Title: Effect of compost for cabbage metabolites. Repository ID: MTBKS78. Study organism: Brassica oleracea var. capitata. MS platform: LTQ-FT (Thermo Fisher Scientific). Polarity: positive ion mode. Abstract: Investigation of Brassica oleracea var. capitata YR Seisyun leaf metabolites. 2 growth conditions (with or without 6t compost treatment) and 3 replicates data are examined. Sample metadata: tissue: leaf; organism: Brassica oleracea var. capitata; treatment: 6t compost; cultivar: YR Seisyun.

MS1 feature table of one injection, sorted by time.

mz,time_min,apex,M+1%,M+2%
818.875,56.17,1.0e4,-,-
570.827,56.19,1.2e4,-,-
812.407,56.19,9.3e3,-,-
154.001,56.22,2.2e4,-,-
405.461,56.22,1.7e4,-,-
535.272,56.22,1.6e4,-,-
269.948,56.22,1.4e4,-,-
203.096,56.22,9.4e3,-,-
154.001,56.48,2.2e4,-,-
811.341,56.48,1.7e4,-,-
835.413,56.48,1.0e4,-,-
1361.213,56.48,9.6e3,-,-
609.219,56.48,9.0e3,-,-
405.712,56.48,8.7e3,-,-
810.477,56.48,8.5e3,99,-
1081.555,56.48,8.0e3,-,-
405.469,56.48,7.9e3,-,-
642.276,56.48,7.6e3,-,-
1101.556,56.48,6.7e3,61,-
1101.631,56.53,2.6e4,61,19
551.854,56.53,1.5e4,-,-
1361.716,56.53,7.1e3,-,-
811.902,56.56,3.1e4,-,-
812.423,56.56,2.9e4,-,-
380.032,56.56,2.9e4,-,-
405.210,56.56,2.9e4,-,-
811.441,56.56,2.6e4,-,-
304.646,56.56,2.1e4,20,-
405.201,56.56,2.0e4,-,-
534.936,56.56,1.8e4,-,-
818.397,56.56,1.6e4,83,-
153.998,56.56,1.1e4,-,-
1081.226,56.56,9.4e3,-,-
405.219,56.56,9.2e3,-,-
812.404,56.56,9.1e3,-,-
1118.655,56.56,8.8e3,-,-
1114.518,56.56,7.5e3,-,-
304.629,56.58,7.8e3,-,-
810.340,56.61,4.4e4,89,-
154.001,56.61,2.3e4,-,-
312.000,56.61,1.8e4,-,-
154.999,56.61,1.4e4,-,-
1116.058,56.61,1.2e4,-,-
1217.519,56.61,9.6e3,-,-
812.923,56.61,9.5e3,-,-
265.956,56.61,7.7e3,-,-
829.894,56.61,6.8e3,-,-
405.461,56.63,2.1e4,-,-
307.989,56.63,1.9e4,-,-
154.000,56.63,1.7e4,-,-
269.948,56.63,1.5e4,-,-
309.986,56.63,1.4e4,-,-
1123.055,56.63,7.4e3,-,-
550.837,56.66,8.3e3,-,-
307.984,56.66,6.9e3,-,-
236.184,56.79,3.5e4,-,-
810.339,56.79,3.0e4,-,-
304.642,56.81,4.2e4,-,-
309.986,56.81,1.0e4,-,-
